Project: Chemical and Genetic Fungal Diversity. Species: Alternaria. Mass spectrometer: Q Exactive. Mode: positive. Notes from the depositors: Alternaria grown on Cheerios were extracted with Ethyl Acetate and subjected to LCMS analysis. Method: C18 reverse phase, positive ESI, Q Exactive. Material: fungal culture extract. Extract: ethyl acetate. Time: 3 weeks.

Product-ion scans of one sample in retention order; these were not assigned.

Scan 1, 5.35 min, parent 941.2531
  '336.0031','13'
  '345.0157','5'
  '374.0551','4'
  '392.0653','84'
  '393.0681','9'
  '448.1278','100'
  '449.1309','14'

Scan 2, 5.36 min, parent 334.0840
  '123.0438','4'
  '133.1009','4'
  '158.9736','8'
  '175.1479','11'
  '176.9843','4'
  '213.9793','5'
  '252.0302','6'
  '270.0419','61'
  '271.0444','4'
  '288.0523','63'
  '289.0508','9'
  '292.9860','8'
  '293.0577','100'
  '293.9927','13'
  '294.0606','8'
  '311.0684','20'
  '315.1946','9'
  '334.0828','41'

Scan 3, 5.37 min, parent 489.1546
  '278.9816','3'
  '334.9950','3'
  '336.0031','21'
  '345.0157','10'
  '350.0547','5'
  '374.0550','6'
  '392.0652','100'
  '393.0681','12'
  '448.1277','81'
  '449.1308','12'

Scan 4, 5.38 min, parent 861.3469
  '336.0032','11'
  '345.0159','4'
  '374.0549','3'
  '392.0654','78'
  '393.0683','8'
  '446.1324','3'
  '448.1279','100'
  '449.1310','12'
  '574.2117','4'
  '664.2430','3'

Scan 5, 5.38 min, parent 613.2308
  '274.0645','12'
  '276.0799','20'
  '294.0906','12'
  '307.0130','75'
  '308.0162','7'
  '335.0077','41'
  '352.1116','11'
  '363.0753','18'
  '391.0703','100'
  '392.0757','25'
  '398.1163','38'
  '409.0806','9'
  '416.1269','60'
  '417.1315','10'
  '432.0966','8'
  '473.1847','37'
  '474.1880','7'
  '613.2308','92'

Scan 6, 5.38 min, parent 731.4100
  '163.0362','13'
  '229.1558','17'
  '245.1505','25'
  '369.2026','66'
  '370.2059','10'
  '385.1975','100'
  '386.2011','12'

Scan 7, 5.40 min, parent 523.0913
  '345.0047','5'
  '346.0121','4'
  '362.0073','14'
  '363.0141','5'
  '397.0246','4'
  '402.0390','2'
  '411.0136','9'
  '424.0102','3'
  '428.0180','4'
  '439.0338','3'
  '466.0209','6'
  '467.0287','62'
  '468.0314','7'
  '523.0914','100'

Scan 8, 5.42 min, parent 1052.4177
  '195.1125','6'
  '321.0886','9'
  '336.0030','16'
  '343.0855','6'
  '345.0157','6'
  '363.0865','9'
  '374.0551','4'
  '392.0653','100'
  '393.0682','9'
  '447.1438','18'
  '448.1277','80'
  '449.1309','9'
  '491.1339','12'
  '492.1412','26'
  '757.2492','8'
  '812.2555','9'
  '855.3097','100'
  '856.3126','28'

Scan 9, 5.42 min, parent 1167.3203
  '362.0068','4'
  '411.0129','3'
  '466.0208','3'
  '467.0279','37'
  '468.0307','4'
  '523.0906','100'
  '524.0933','16'

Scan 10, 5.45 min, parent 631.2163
  '334.9957','4'
  '336.0026','11'
  '345.0159','7'
  '360.0391','4'
  '378.0499','78'
  '379.0528','7'
  '392.0655','53'
  '393.0685','6'
  '434.1124','100'
  '435.1153','13'
  '448.1281','48'
  '449.1308','7'

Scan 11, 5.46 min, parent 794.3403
  '307.0130','25'
  '335.0078','16'
  '336.0038','13'
  '345.0156','5'
  '359.1174','4'
  '363.0751','8'
  '374.0563','4'
  '391.0704','62'
  '392.0665','92'
  '393.0689','11'
  '409.0815','5'
  '432.0966','5'
  '448.1281','100'
  '449.1311','16'
  '579.2265','34'
  '580.2294','8'
  '597.2372','20'
  '598.2407','5'

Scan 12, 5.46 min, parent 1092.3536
  '336.0029','16'
  '345.0155','6'
  '374.0548','4'
  '392.0650','90'
  '393.0679','9'
  '448.1274','100'
  '449.1304','12'

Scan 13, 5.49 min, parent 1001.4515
  '336.0032','12'
  '345.0152','5'
  '363.0858','4'
  '374.0544','3'
  '392.0654','98'
  '393.0684','10'
  '447.1436','18'
  '448.1279','84'
  '449.1306','10'
  '559.2204','6'
  '608.2509','6'
  '616.3651','8'
  '651.2292','3'
  '706.2872','5'
  '713.2919','4'
  '761.2941','4'
  '804.3474','100'
  '805.3505','23'

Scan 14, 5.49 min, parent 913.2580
  '336.0029','16'
  '345.0156','6'
  '374.0550','4'
  '392.0653','100'
  '393.0681','11'
  '419.1750','6'
  '447.1206','8'
  '448.1277','100'
  '449.1310','14'
  '521.0648','5'
  '537.0612','3'
  '539.0759','7'
  '674.1425','14'
  '698.1431','4'
  '716.1535','64'
  '717.1563','13'

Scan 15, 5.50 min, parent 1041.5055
  '336.0028','9'
  '345.0154','3'
  '392.0650','78'
  '393.0679','7'
  '448.1274','100'
  '449.1304','11'
  '1041.5049','8'

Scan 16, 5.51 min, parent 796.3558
  '307.0129','44'
  '335.0077','27'
  '336.0063','6'
  '363.0748','14'
  '384.1371','12'
  '391.0701','90'
  '392.0709','50'
  '393.0706','9'
  '402.1479','7'
  '409.0807','8'
  '429.1943','9'
  '432.0962','10'
  '448.1278','26'
  '449.1310','9'
  '459.2052','12'
  '581.2410','11'
  '599.2523','100'
  '600.2553','24'

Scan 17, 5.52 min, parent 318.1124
  '229.0736','3'
  '236.0579','4'
  '254.0689','11'
  '272.0800','100'
  '273.0832','6'
  '277.0860','6'
  '278.0514','4'
  '290.0905','31'
  '295.0957','30'
  '313.1064','3'
  '318.1131','5'

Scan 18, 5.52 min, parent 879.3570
  '336.0029','13'
  '345.0155','5'
  '374.0555','4'
  '392.0653','92'
  '393.0679','12'
  '448.1278','100'
  '449.1308','16'
  '537.2103','3'
  '595.2083','5'
  '638.2263','19'
  '639.2313','8'
  '682.2515','8'

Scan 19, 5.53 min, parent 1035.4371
  '336.0029','15'
  '345.0156','5'
  '363.0863','5'
  '374.0547','4'
  '392.0651','100'
  '393.0680','6'
  '447.1433','17'
  '448.1275','82'
  '449.1307','5'
  '490.1497','4'
  '550.1735','3'
  '593.2036','9'
  '642.2340','6'
  '740.2716','5'
  '747.2774','5'
  '795.2758','3'
  '838.3306','90'
  '839.3333','17'

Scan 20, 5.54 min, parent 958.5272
  '582.3032','12'
  '610.2968','100'
  '611.3000','23'

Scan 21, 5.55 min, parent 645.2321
  '336.0031','14'
  '345.0157','6'
  '374.0551','4'
  '392.0654','91'
  '393.0684','10'
  '448.1279','100'
  '449.1310','13'

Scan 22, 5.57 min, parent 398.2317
  '84.0443','28'
  '105.0697','35'
  '109.0646','21'
  '138.0547','32'
  '159.1165','23'
  '161.1321','40'
  '166.0859','35'
  '170.0445','25'
  '173.1322','34'
  '188.0551','22'
  '192.1015','62'
  '201.1635','21'
  '210.1121','100'
  '227.1791','39'
  '336.1950','25'
  '354.2054','28'
  '370.2371','78'
  '380.2209','37'

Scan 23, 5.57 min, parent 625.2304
  '121.1010','16'
  '202.0986','11'
  '228.0591','12'
  '245.1167','19'
  '270.0418','12'
  '288.0522','12'
  '317.0461','13'
  '378.1355','100'
  '379.1385','11'
  '396.0889','26'
  '406.0930','19'
  '428.1271','13'
  '471.1298','46'
  '496.1408','14'
  '514.1511','60'
  '515.1545','9'
  '582.2131','13'
  '625.2310','52'

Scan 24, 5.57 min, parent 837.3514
  '336.0030','11'
  '345.0156','4'
  '374.0553','3'
  '392.0654','79'
  '393.0682','17'
  '447.1436','8'
  '448.1278','100'
  '449.1309','28'
  '593.2042','4'
  '640.2423','4'

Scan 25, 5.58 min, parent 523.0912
  '345.0046','4'
  '346.0122','3'
  '362.0072','11'
  '363.0143','4'
  '397.0238','3'
  '402.0392','2'
  '411.0137','6'
  '424.0102','2'
  '428.0175','4'
  '439.0347','2'
  '466.0207','5'
  '467.0286','56'
  '468.0314','7'
  '523.0914','100'

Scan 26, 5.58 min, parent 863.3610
  '336.0031','13'
  '345.0157','5'
  '374.0551','4'
  '392.0652','84'
  '393.0682','9'
  '448.1277','100'
  '449.1309','12'

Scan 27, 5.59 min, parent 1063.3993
  '363.1117','3'
  '392.0652','18'
  '419.1741','100'
  '420.1772','10'
  '448.1273','21'

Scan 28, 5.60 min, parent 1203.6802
  '582.3034','4'
  '610.2974','25'
  '611.3003','4'
  '616.3649','100'
  '617.3679','15'

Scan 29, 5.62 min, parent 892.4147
  '336.0031','10'
  '345.0159','4'
  '392.0654','81'
  '393.0683','9'
  '448.1279','100'
  '449.1310','13'

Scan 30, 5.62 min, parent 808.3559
  '336.0034','12'
  '345.0161','4'
  '374.0562','3'
  '392.0657','93'
  '393.0682','12'
  '406.0931','12'
  '419.1746','7'
  '439.1796','5'
  '448.1281','100'
  '449.1311','15'
  '457.1901','5'
  '593.2426','5'
  '611.2521','31'
  '612.2549','8'

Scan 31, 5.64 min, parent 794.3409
  '307.0129','23'
  '335.0076','14'
  '336.0038','13'
  '345.0156','4'
  '363.0745','6'
  '375.1111','4'
  '391.0703','40'
  '392.0659','93'
  '393.0688','11'
  '432.0964','6'
  '448.1279','100'
  '449.1309','15'
  '457.1895','6'
  '579.2264','18'
  '580.2302','4'
  '596.2263','4'
  '597.2368','39'
  '598.2402','9'

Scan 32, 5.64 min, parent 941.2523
  '336.0031','13'
  '345.0158','5'
  '374.0550','4'
  '392.0653','86'
  '393.0681','10'
  '448.1278','100'
  '449.1309','14'

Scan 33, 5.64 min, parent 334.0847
  '158.9736','8'
  '176.9842','3'
  '213.9792','5'
  '231.9899','3'
  '252.0300','7'
  '265.9983','5'
  '270.0418','60'
  '271.0449','4'
  '288.0523','60'
  '289.0548','5'
  '292.9872','9'
  '293.0576','100'
  '293.9926','14'
  '294.0606','8'
  '301.0851','7'
  '311.0681','21'
  '334.0824','45'

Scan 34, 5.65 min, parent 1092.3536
  '336.0028','15'
  '345.0154','6'
  '374.0547','4'
  '392.0650','89'
  '393.0678','9'
  '448.1274','100'
  '449.1303','13'

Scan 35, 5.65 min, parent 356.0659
  '212.9715','14'
  '226.9507','20'
  '230.9819','6'
  '235.9874','14'
  '240.9663','23'
  '253.9979','95'
  '255.0007','6'
  '258.9771','4'
  '272.0085','62'
  '273.0118','4'
  '281.9931','4'
  '295.0242','12'
  '310.0587','3'
  '328.0708','100'
  '329.0734','9'

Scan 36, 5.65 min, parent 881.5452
  '336.0038','4'
  '392.0655','30'
  '393.0681','7'
  '419.1740','3'
  '448.1281','27'
  '449.1313','9'
  '549.2085','3'
  '577.2337','3'
  '578.2408','4'
  '593.1917','3'
  '604.2198','2'
  '622.2311','25'
  '623.2340','7'
  '640.2414','8'
  '666.2577','4'
  '684.2668','4'
  '853.5510','4'
  '881.5441','100'

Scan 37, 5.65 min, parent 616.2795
  '419.1745','100'
  '420.1778','11'

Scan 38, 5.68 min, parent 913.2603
  '336.0031','16'
  '345.0156','6'
  '374.0547','4'
  '392.0653','100'
  '393.0683','12'
  '419.1752','6'
  '447.1207','8'
  '448.1278','99'
  '449.1310','15'
  '521.0652','5'
  '537.0615','3'
  '539.0763','8'
  '674.1427','14'
  '698.1436','4'
  '700.1581','3'
  '716.1536','63'
  '717.1562','14'

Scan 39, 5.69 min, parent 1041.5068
  '336.0029','12'
  '345.0154','4'
  '374.0550','3'
  '392.0650','88'
  '393.0679','7'
  '448.1275','100'
  '449.1305','9'
  '844.3986','4'
  '1041.5048','3'

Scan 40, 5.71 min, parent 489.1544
  '278.9816','4'
  '334.9946','3'
  '336.0029','22'
  '345.0155','9'
  '350.0546','4'
  '374.0548','6'
  '392.0651','100'
  '393.0680','12'
  '448.1276','81'
  '449.1306','11'

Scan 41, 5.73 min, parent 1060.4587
  '119.0853','8'
  '311.0439','4'
  '336.0027','8'
  '392.0652','68'
  '393.0681','17'
  '394.0700','4'
  '419.1740','3'
  '448.1277','100'
  '449.1307','28'
  '450.1327','6'

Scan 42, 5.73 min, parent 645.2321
  '336.0031','15'
  '345.0156','6'
  '374.0552','5'
  '392.0655','98'
  '393.0686','9'
  '448.1280','100'
  '449.1311','12'

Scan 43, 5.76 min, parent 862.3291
  '119.0853','8'
  '311.0441','16'
  '336.0032','12'
  '345.0157','5'
  '374.0551','3'
  '390.0699','4'
  '392.0653','88'
  '393.0680','7'
  '397.0807','3'
  '446.1323','4'
  '448.1278','100'
  '449.1310','9'
  '531.1541','4'

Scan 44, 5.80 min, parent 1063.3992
  '363.1115','3'
  '392.0652','19'
  '419.1742','100'
  '420.1774','11'
  '448.1275','22'

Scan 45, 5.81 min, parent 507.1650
  '85.0647','5'
  '113.0594','4'
  '208.1330','5'
  '323.6771','3'
  '336.0033','16'
  '342.2136','8'
  '345.0155','8'
  '374.0552','5'
  '392.0655','100'
  '393.0684','10'
  '420.2589','4'
  '438.2709','39'
  '439.2769','12'
  '448.1281','96'
  '449.1311','13'
  '470.2978','11'
  '488.3079','11'
  '489.3179','7'

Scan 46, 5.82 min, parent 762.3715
  '257.0462','4'
  '270.0419','4'
  '275.0571','20'
  '298.0728','4'
  '336.0034','12'
  '345.0156','5'
  '392.0656','100'
  '393.0686','13'
  '424.1407','12'
  '425.1475','5'
  '448.1281','90'
  '449.1312','16'
  '454.1512','39'
  '455.1542','6'
  '547.2581','8'
  '565.2681','28'
  '566.2710','6'
  '716.1542','4'

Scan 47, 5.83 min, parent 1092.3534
  '336.0028','15'
  '345.0154','6'
  '374.0547','4'
  '392.0650','90'
  '393.0677','8'
  '448.1274','100'
  '449.1305','10'

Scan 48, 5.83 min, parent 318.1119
  '60.0446','7'
  '109.1009','3'
  '121.0647','4'
  '229.0737','3'
  '236.0578','4'
  '254.0691','12'
  '272.0801','100'
  '273.0836','7'
  '275.0703','5'
  '277.0855','7'
  '286.1801','9'
  '290.0906','30'
  '295.0958','31'
  '313.1064','4'
  '318.1133','6'

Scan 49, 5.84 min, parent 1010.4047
  '336.0030','15'
  '343.0854','5'
  '345.0156','5'
  '374.0549','4'
  '392.0652','100'
  '393.0681','9'
  '448.1277','98'
  '449.1309','11'
  '813.3000','26'
  '814.3033','6'

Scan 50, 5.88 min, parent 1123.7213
  '220.0939','28'
  '319.2234','23'
  '516.3284','47'
  '517.3315','6'
  '630.3812','100'
  '631.3843','15'

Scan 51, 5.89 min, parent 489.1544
  '278.9816','4'
  '334.9945','3'
  '336.0029','22'
  '345.0155','9'
  '350.0546','4'
  '374.0548','5'
  '392.0650','100'
  '393.0679','11'
  '448.1274','81'
  '449.1305','11'

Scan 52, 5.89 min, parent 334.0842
  '158.9736','7'
  '176.9839','4'
  '252.0303','6'
  '270.0418','61'
  '271.0445','4'
  '288.0523','61'
  '289.0549','5'
  '292.9883','6'
  '293.0576','100'
  '293.9928','8'
  '294.0606','9'
  '311.0681','22'
  '334.0833','44'

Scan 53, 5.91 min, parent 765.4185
  '212.9714','31'
  '230.9820','40'
  '286.0605','63'
  '287.0422','21'
  '310.0596','20'
  '311.0680','57'
  '312.0758','80'
  '324.0762','18'
  '325.0584','17'
  '336.0031','15'
  '341.0787','19'
  '392.0655','100'
  '448.1280','94'
  '449.1315','14'
  '507.2627','25'
  '508.2693','18'
  '568.3154','78'
  '569.3181','18'

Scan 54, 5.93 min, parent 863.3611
  '336.0031','14'
  '345.0158','5'
  '374.0551','4'
  '392.0653','92'
  '393.0682','17'
  '448.1279','100'
  '449.1309','24'
  '535.1880','6'
  '549.2122','4'
  '550.2126','4'
  '565.2100','6'
  '604.2205','5'
  '622.2313','13'
  '666.2579','11'

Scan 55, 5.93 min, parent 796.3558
  '307.0129','33'
  '318.2994','12'
  '335.0077','19'
  '336.0037','13'
  '363.0747','9'
  '378.1352','22'
  '391.0703','62'
  '392.0666','99'
  '393.0692','11'
  '432.0964','12'
  '448.1280','100'
  '449.1310','16'
  '455.1375','9'
  '488.1356','14'
  '516.1669','14'
  '581.2421','13'
  '599.2527','67'
  '600.2563','17'

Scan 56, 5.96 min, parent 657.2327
  '336.0032','11'
  '345.0159','4'
  '392.0656','90'
  '393.0682','8'
  '448.1280','100'
  '449.1311','11'
  '460.1304','7'
  '657.2354','4'

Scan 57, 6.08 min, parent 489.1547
  '278.9819','3'
  '334.9949','3'
  '336.0031','20'
  '345.0158','9'
  '350.0549','4'
  '374.0550','5'
  '392.0654','100'
  '393.0682','11'
  '448.1279','80'
  '449.1310','11'

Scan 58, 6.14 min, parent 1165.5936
  '334.1727','5'
  '394.1724','5'
  '457.2409','5'
  '491.2251','12'
  '549.3036','3'
  '577.2978','82'
  '578.3008','12'
  '583.2870','5'
  '611.2810','100'
  '612.2842','16'

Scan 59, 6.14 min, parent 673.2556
  '310.0849','6'
  '328.0961','34'
  '346.1062','4'
  '350.1376','6'
  '351.1112','6'
  '368.1482','15'
  '391.1633','3'
  '392.0653','4'
  '420.0967','6'
  '430.1425','8'
  '448.1564','9'
  '476.1594','7'
  '479.1959','3'
  '507.1903','100'
  '508.1932','15'
  '523.1852','15'
  '627.2471','36'
  '628.2487','8'

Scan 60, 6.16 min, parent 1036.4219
  '195.1124','6'
  '321.0888','8'
  '336.0030','15'
  '343.0852','5'
  '345.0156','6'
  '363.0864','8'
  '374.0550','5'
  '392.0653','100'
  '393.0681','8'
  '447.1436','18'
  '448.1277','81'
  '449.1308','9'
  '491.1338','12'
  '492.1411','21'
  '741.2552','9'
  '796.2609','8'
  '839.3145','95'
  '840.3174','26'

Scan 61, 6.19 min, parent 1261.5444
  '310.0852','4'
  '328.0960','20'
  '350.1376','6'
  '351.1105','3'
  '368.1482','13'
  '430.1423','8'
  '448.1533','11'
  '479.1952','3'
  '507.1902','100'
  '508.1933','13'
  '523.1851','16'
  '599.2525','6'
  '627.2467','61'
  '628.2498','11'
  '673.2513','20'
  '674.2552','4'
  '1215.5425','8'
  '1216.5458','4'

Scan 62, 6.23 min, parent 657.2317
  '336.0031','12'
  '345.0158','4'
  '374.0553','3'
  '392.0654','85'
  '393.0685','9'
  '448.1279','100'
  '449.1309','14'
  '460.1282','7'
  '657.2320','6'

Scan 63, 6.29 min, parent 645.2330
  '336.0035','13'
  '345.0154','6'
  '374.0563','4'
  '392.0656','92'
  '393.0679','10'
  '448.1281','100'
  '449.1315','11'

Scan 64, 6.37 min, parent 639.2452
  '109.1011','6'
  '188.1559','3'
  '307.0130','61'
  '308.0157','4'
  '334.0727','4'
  '335.0079','37'
  '362.0661','4'
  '363.0753','15'
  '391.0703','100'
  '392.0749','18'
  '409.0808','8'
  '432.0966','28'
  '439.1797','4'
  '579.2265','81'
  '580.2302','15'
  '639.2464','8'

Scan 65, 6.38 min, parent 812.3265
  '336.0031','10'
  '391.0574','4'
  '392.0655','65'
  '393.0689','9'
  '405.0725','7'
  '419.0885','28'
  '420.0909','3'
  '448.1279','100'
  '449.1316','18'
  '461.1363','5'
  '615.2216','17'
  '616.2245','5'

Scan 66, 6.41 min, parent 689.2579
  '336.0029','15'
  '345.0157','6'
  '348.0028','14'
  '350.0179','8'
  '392.0653','100'
  '393.0680','10'
  '404.0651','24'
  '405.0719','14'
  '406.0802','11'
  '431.0883','4'
  '436.0915','17'
  '448.1278','93'
  '449.1311','12'
  '460.1277','17'
  '461.1347','11'
  '462.1422','5'
  '492.1541','66'
  '493.1570','9'

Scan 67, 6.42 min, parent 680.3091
  '288.0520','9'
  '336.0751','8'
  '339.2885','9'
  '364.0710','11'
  '412.1559','37'
  '421.1406','14'
  '438.1433','25'
  '440.1877','11'
  '442.2034','10'
  '447.1176','10'
  '448.1270','10'
  '465.1308','100'
  '466.1328','12'
  '483.2044','9'
  '609.2598','86'
  '610.2621','19'
  '637.2909','26'
  '680.3069','40'

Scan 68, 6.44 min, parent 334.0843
  '69.0698','4'
  '81.0698','5'
  '95.0853','5'
  '109.1010','5'
  '158.9735','8'
  '176.9844','3'
  '252.0301','6'
  '257.0802','3'
  '270.0417','57'
  '271.0450','5'
  '288.0522','64'
  '289.0545','5'
  '293.0575','100'
  '294.0609','10'
  '311.0680','24'
  '334.0837','46'

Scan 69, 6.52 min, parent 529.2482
  '55.9346','11'
  '72.9370','4'
  '89.0596','5'
  '90.9475','5'
  '119.0854','47'
  '165.9709','4'
  '183.9816','4'
  '275.0725','4'
  '288.0516','4'
  '289.0879','7'
  '303.1032','7'
  '328.1109','4'
  '330.1264','11'
  '332.1426','100'
  '333.1463','14'
  '373.1691','32'
  '374.1724','5'
  '529.2522','11'

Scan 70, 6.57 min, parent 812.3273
  '336.0030','11'
  '345.0154','3'
  '391.0559','3'
  '392.0652','75'
  '393.0685','11'
  '405.0721','6'
  '419.0881','24'
  '420.0905','3'
  '448.1277','100'
  '449.1311','18'
  '461.1353','5'
  '615.2211','14'
  '616.2247','3'

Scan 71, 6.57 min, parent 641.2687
  '135.0801','2'
  '171.1373','3'
  '215.1270','2'
  '243.0824','4'
  '288.0526','2'
  '307.0130','33'
  '308.0164','3'
  '334.0731','3'
  '335.0077','20'
  '336.0102','2'
  '363.0753','9'
  '391.0702','48'
  '392.0746','8'
  '409.0803','5'
  '432.0966','11'
  '433.0995','2'
  '581.2399','3'
  '641.2675','100'

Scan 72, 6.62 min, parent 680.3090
  '253.1948','10'
  '270.0405','10'
  '271.2050','19'
  '288.0521','12'
  '326.0674','12'
  '364.0707','15'
  '412.1558','40'
  '421.1408','14'
  '438.1432','24'
  '440.1875','13'
  '465.1307','100'
  '466.1337','14'
  '607.3007','10'
  '609.2598','89'
  '610.2631','20'
  '637.2916','25'
  '638.3046','15'
  '680.3084','42'

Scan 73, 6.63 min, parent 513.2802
  '69.0698','1'
  '81.0698','2'
  '95.0491','2'
  '135.0802','16'
  '136.0834','1'
  '173.0959','4'
  '227.0829','46'
  '228.0861','9'
  '229.0799','11'
  '340.2931','3'
  '341.2079','2'
  '345.2393','4'
  '351.1930','2'
  '359.1395','2'
  '369.2026','16'
  '370.2064','2'
  '387.2131','13'
  '513.2780','100'

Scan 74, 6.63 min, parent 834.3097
  '163.0236','16'
  '176.0318','4'
  '232.0939','7'
  '274.0562','3'
  '330.1161','4'
  '336.0026','7'
  '392.0655','82'
  '393.0690','11'
  '413.0408','4'
  '419.0870','5'
  '448.1281','100'
  '449.1317','16'
  '470.1073','8'
  '471.1170','5'
  '667.2146','51'
  '668.2164','12'
